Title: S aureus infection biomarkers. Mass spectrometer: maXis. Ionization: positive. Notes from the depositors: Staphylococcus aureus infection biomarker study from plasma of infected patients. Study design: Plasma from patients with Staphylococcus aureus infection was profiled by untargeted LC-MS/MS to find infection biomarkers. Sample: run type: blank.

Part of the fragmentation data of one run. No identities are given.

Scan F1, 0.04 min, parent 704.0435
644.009	100%
645.004	15%
643.929	10%
602.016	6%
646.020	4%

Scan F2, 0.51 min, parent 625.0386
622.028	100%
623.032	33%
540.005	14%
477.987	7%
558.017	6%
475.992	4%
541.010	4%
455.985	4%
393.968	4%
415.970	3%
413.978	3%
331.952	2%
478.984	2%
351.962	2%
289.940	2%
245.937	1%
353.955	1%
559.021	1%
290.929	1%
269.937	1%

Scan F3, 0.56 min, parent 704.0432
644.013	100%
645.013	19%
602.027	14%
643.917	9%
140.070	5%

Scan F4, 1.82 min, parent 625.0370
622.029	100%
623.032	35%
540.006	15%
477.988	6%
558.017	5%
541.008	4%
455.986	4%
393.969	4%
475.991	3%
413.975	3%
415.969	3%
331.952	2%
289.941	2%
351.959	2%
559.019	2%
287.949	2%
457.979	2%
476.998	1%
478.991	1%
269.938	1%
291.938	1%
247.930	1%
309.951	1%
395.966	1%
274.934	1%
456.992	1%
333.950	1%
290.930	1%

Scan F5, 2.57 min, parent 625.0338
622.029	100%
623.032	37%
540.004	18%
477.989	6%
558.016	6%
393.971	5%
541.008	5%
455.986	4%
475.994	4%
331.953	3%
415.970	3%
413.976	3%
289.945	2%
351.958	2%
290.925	2%
478.987	2%
269.938	1%
457.983	1%
559.018	1%
287.944	1%
245.934	1%
333.947	1%
353.953	1%
274.934	1%
311.948	1%
247.928	1%
373.964	1%
125.992	1%

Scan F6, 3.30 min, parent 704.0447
644.014	100%
645.013	20%
602.020	11%
474.001	5%

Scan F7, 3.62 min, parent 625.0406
622.030	100%
623.032	35%
540.008	16%
558.016	5%
393.972	5%
477.991	5%
541.007	4%
475.997	4%
455.989	4%
413.979	3%
331.956	2%
478.995	2%
289.942	2%
287.948	2%
415.972	2%
351.959	2%
245.935	1%
291.941	1%
456.994	1%
125.993	1%
559.023	1%
269.940	1%
247.934	1%
395.967	1%

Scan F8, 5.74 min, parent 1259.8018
416.213	100%
248.123	42%
440.217	25%
147.076	24%
417.216	21%
288.155	20%
169.098	18%
398.204	16%
1259.795	14%
270.152	13%
129.100	12%
120.081	11%
219.154	11%
230.113	11%
170.045	10%
217.086	10%
205.088	9%
702.344	9%
301.151	8%
544.271	8%
226.116	8%
270.112	8%
231.098	8%
441.216	7%
401.200	7%
141.103	7%
130.049	7%
234.116	7%

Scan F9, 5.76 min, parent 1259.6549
416.213	100%
248.124	34%
440.208	20%
417.215	19%
288.156	16%
169.100	16%
120.083	15%
129.102	14%
271.141	13%
141.100	12%
311.142	12%
147.073	12%
229.115	10%
252.128	9%
102.057	9%
399.191	9%
379.162	8%
231.104	8%
398.213	8%
283.144	8%
219.141	8%
170.081	8%
184.070	8%
136.077	8%
216.092	7%
251.101	7%
230.110	7%
1259.639	7%

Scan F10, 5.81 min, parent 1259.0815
416.213	100%
248.122	55%
417.221	46%
270.142	34%
129.099	31%
440.212	27%
398.204	26%
120.077	18%
422.202	17%
136.075	16%
169.095	15%
216.097	14%
529.268	13%
702.349	11%
147.072	10%
311.168	10%
230.113	10%
288.154	9%
545.281	9%
301.142	9%
130.066	9%
527.235	8%
121.082	8%
249.126	8%
739.366	8%
229.116	8%
269.124	8%
441.222	8%

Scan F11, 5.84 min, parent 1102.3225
416.212	100%
248.123	57%
120.080	39%
136.075	32%
440.216	22%
147.076	22%
702.338	19%
398.202	18%
230.116	15%
283.146	14%
270.141	13%
417.218	12%
130.051	12%
216.100	11%
129.101	11%
422.198	10%
399.192	9%
215.141	9%
365.184	9%
243.140	9%
269.124	8%
229.124	8%
544.282	8%
944.455	8%
376.184	8%
815.431	8%
398.170	8%
247.141	7%

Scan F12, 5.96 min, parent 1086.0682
288.154	100%
136.075	63%
169.094	44%
416.211	38%
120.080	35%
216.097	29%
129.103	24%
234.124	21%
141.099	20%
230.114	20%
440.209	19%
270.141	17%
187.109	16%
289.153	15%
422.202	15%
311.141	14%
223.106	14%
398.198	14%
383.185	13%
248.125	13%
382.209	12%
212.100	11%
379.155	11%
283.150	11%
529.264	11%
410.211	10%
400.217	10%
104.109	10%

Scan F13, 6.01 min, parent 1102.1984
416.213	100%
248.123	59%
136.075	41%
120.080	26%
216.098	24%
147.075	23%
702.344	23%
270.146	23%
417.218	21%
398.203	17%
440.214	15%
169.100	14%
230.110	13%
130.047	12%
201.123	11%
287.137	9%
229.117	9%
283.139	8%
141.101	8%
684.336	8%
544.276	8%
234.128	8%
212.101	7%
129.099	7%
249.126	7%
399.195	7%
165.099	7%
84.079	7%

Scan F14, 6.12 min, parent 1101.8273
416.212	100%
248.124	42%
136.075	38%
120.079	35%
440.210	27%
417.220	19%
147.076	16%
398.196	15%
702.349	15%
270.142	15%
230.114	13%
169.096	12%
276.135	11%
379.158	11%
422.199	10%
129.100	10%
249.125	9%
212.103	8%
382.204	8%
399.182	8%
251.104	7%
247.141	7%
141.100	7%
201.124	7%
217.082	7%
311.142	6%
418.222	6%
684.334	6%

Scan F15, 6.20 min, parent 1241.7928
288.155	100%
416.211	55%
120.077	37%
169.097	28%
136.075	27%
289.160	18%
129.101	18%
141.100	17%
248.126	15%
270.145	15%
440.217	13%
147.077	13%
184.071	11%
422.192	11%
398.203	11%
252.136	11%
262.119	11%
312.147	10%
417.222	10%
229.117	9%
201.124	8%
212.107	8%
187.101	8%
544.268	7%
529.276	7%
223.107	7%
382.199	7%
442.219	7%

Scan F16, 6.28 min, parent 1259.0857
416.212	100%
248.123	39%
417.219	23%
398.204	20%
270.142	17%
136.073	16%
120.079	16%
440.216	14%
147.074	12%
129.099	11%
422.196	9%
169.093	9%
455.226	8%
311.169	8%
230.116	8%
526.255	8%
229.121	8%
287.144	7%
399.214	7%
398.146	7%
511.248	7%
556.258	7%
418.224	6%
381.168	6%
815.413	6%
702.331	6%
944.483	6%
215.136	5%

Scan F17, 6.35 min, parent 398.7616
337.203	100%
184.071	26%
339.223	23%
338.212	16%
319.190	15%
198.968	14%
331.215	14%
216.976	14%
125.000	13%
355.214	13%
163.016	12%
357.221	12%
133.970	10%
340.219	9%
373.967	7%
320.199	7%
332.222	6%
81.071	6%
313.211	6%
143.007	6%
185.938	6%
360.209	6%
165.964	5%
185.093	5%
298.147	5%
313.176	5%

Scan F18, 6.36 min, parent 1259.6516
416.214	100%
248.122	45%
440.212	36%
417.219	30%
147.076	27%
270.148	16%
216.096	12%
398.204	12%
251.101	12%
169.097	11%
422.200	11%
319.166	10%
120.081	9%
136.076	9%
184.076	8%
288.160	8%
121.082	8%
181.094	8%
1247.944	7%
353.186	7%
225.126	7%
497.243	7%
544.267	7%
361.197	7%
212.132	7%
399.195	7%
171.116	6%
376.196	6%

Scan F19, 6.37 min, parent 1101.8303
416.211	100%
136.076	70%
248.122	67%
120.079	67%
440.216	38%
147.075	25%
223.107	23%
417.223	22%
398.192	20%
283.143	18%
702.339	18%
216.098	16%
130.050	16%
270.146	16%
311.139	16%
173.126	16%
376.190	15%
219.148	14%
169.096	13%
276.133	12%
230.116	12%
129.100	11%
201.122	11%
379.166	11%
288.154	10%
226.121	10%
365.180	9%
441.222	9%

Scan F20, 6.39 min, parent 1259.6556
416.212	100%
248.125	40%
417.214	25%
270.145	22%
120.079	20%
398.206	16%
1259.641	15%
147.077	15%
136.075	15%
702.345	14%
184.075	14%
230.116	14%
288.148	14%
440.213	12%
169.096	12%
249.129	11%
441.220	10%
526.271	9%
129.100	9%
380.192	8%
511.256	7%
201.122	6%
231.121	6%
130.048	6%
499.238	6%
231.095	6%
146.981	6%
214.114	6%

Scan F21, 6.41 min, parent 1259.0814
416.213	100%
248.122	45%
270.142	36%
136.075	31%
417.215	30%
147.077	30%
169.096	19%
440.215	19%
398.204	17%
130.051	13%
223.105	12%
399.210	12%
184.074	12%
422.200	12%
230.112	10%
441.210	9%
170.044	9%
120.081	9%
781.541	9%
271.170	9%
288.154	9%
217.097	9%
383.201	9%
252.135	8%
320.083	8%
146.982	7%
242.147	7%
269.118	7%

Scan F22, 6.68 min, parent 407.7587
184.073	100%
335.171	16%
124.997	16%
262.252	14%
333.151	11%
130.998	9%
337.183	9%
185.076	8%
351.161	8%
256.007	7%
163.012	7%
264.265	7%
330.040	6%
165.001	6%
313.203	6%
235.089	5%
343.197	5%
132.972	5%
242.071	5%

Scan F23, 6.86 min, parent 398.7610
337.204	100%
163.015	34%
339.214	33%
184.072	27%
338.207	25%
355.213	22%
331.216	21%
357.233	16%
319.192	16%
125.001	13%
216.979	11%
313.205	8%
340.228	7%
136.999	7%
320.193	6%
321.201	5%
165.004	5%
258.045	5%
181.023	5%
283.263	4%
360.219	4%
240.033	4%
190.963	4%
393.964	4%
149.018	4%
264.266	4%
250.252	4%
341.204	4%

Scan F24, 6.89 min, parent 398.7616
337.203	100%
339.223	33%
184.072	26%
163.013	21%
319.191	20%
331.215	17%
338.207	16%
357.229	15%
124.998	13%
216.979	12%
320.196	10%
313.206	10%
340.217	9%
181.024	8%
355.221	7%
86.098	6%
356.224	6%
339.191	5%
360.222	5%
341.193	5%
137.001	4%
98.986	4%
337.154	4%
321.220	4%
203.055	4%
164.020	4%
335.195	4%
317.169	4%

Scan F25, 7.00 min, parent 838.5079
184.072	100%
780.548	25%
146.982	18%
721.463	15%
575.500	13%
782.555	13%
504.334	10%
597.482	9%
478.340	8%
781.543	8%
723.495	7%
576.485	7%
86.097	6%
598.495	6%
652.602	5%
783.571	5%
836.490	5%
599.505	5%
577.513	4%
185.072	4%
836.617	4%
479.322	3%
721.402	3%

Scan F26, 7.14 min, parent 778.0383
146.982	100%
597.482	88%
184.073	80%
721.474	41%
575.503	37%
598.493	27%
502.324	23%
478.325	22%
576.501	17%
722.484	12%
504.346	10%
86.096	10%
185.076	8%
575.445	8%
465.234	7%
479.328	6%
503.334	6%
599.498	6%
419.249	5%
598.428	5%
104.106	4%
443.243	4%
263.236	4%
597.352	4%
723.493	3%
445.252	3%
505.328	3%
95.083	3%

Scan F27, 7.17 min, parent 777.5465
146.981	100%
184.074	82%
597.482	48%
721.473	40%
575.505	28%
502.328	19%
478.333	15%
185.078	11%
504.339	11%
598.487	9%
722.473	7%
503.338	7%
576.513	7%
239.233	6%
135.112	5%
465.238	5%
121.101	4%
597.424	4%
146.958	3%
721.389	3%
774.591	3%
599.498	3%
479.340	3%
164.990	3%
125.000	3%
505.355	3%
186.081	3%
223.059	3%

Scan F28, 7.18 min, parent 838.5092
184.072	100%
146.981	27%
780.551	20%
721.478	11%
782.555	11%
781.559	10%
575.507	8%
185.072	8%
86.097	7%
478.321	7%
598.480	7%
577.525	5%
597.487	5%
262.053	5%
723.498	5%
506.351	4%
184.032	4%
502.322	4%
597.456	4%
576.496	3%
441.235	3%
479.331	3%
722.469	3%
652.611	3%
504.347	3%
147.985	3%
450.286	3%
781.502	3%

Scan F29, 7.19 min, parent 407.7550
184.072	100%
124.999	36%
262.250	32%
163.012	24%
264.271	23%
335.160	22%
86.097	17%
333.152	15%
189.003	13%
351.163	12%
334.165	10%
331.127	10%
355.190	9%
185.007	8%
172.990	8%
331.221	8%
199.028	8%
336.172	8%
203.026	7%
353.173	7%
160.970	7%
174.991	7%
274.015	7%
337.197	7%
157.014	7%
205.015	6%
239.064	6%
309.155	6%

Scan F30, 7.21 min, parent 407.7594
184.072	100%
163.013	29%
124.998	29%
86.098	18%
335.171	16%
262.249	13%
264.269	12%
336.173	10%
201.002	10%
333.150	9%
174.988	9%
170.997	9%
187.005	9%
265.269	8%
263.252	8%
176.981	8%
109.100	8%
189.012	8%
190.999	7%
185.073	7%
157.014	7%
199.027	7%
172.996	6%
351.158	6%
334.157	6%
332.234	6%
185.003	5%
216.984	5%
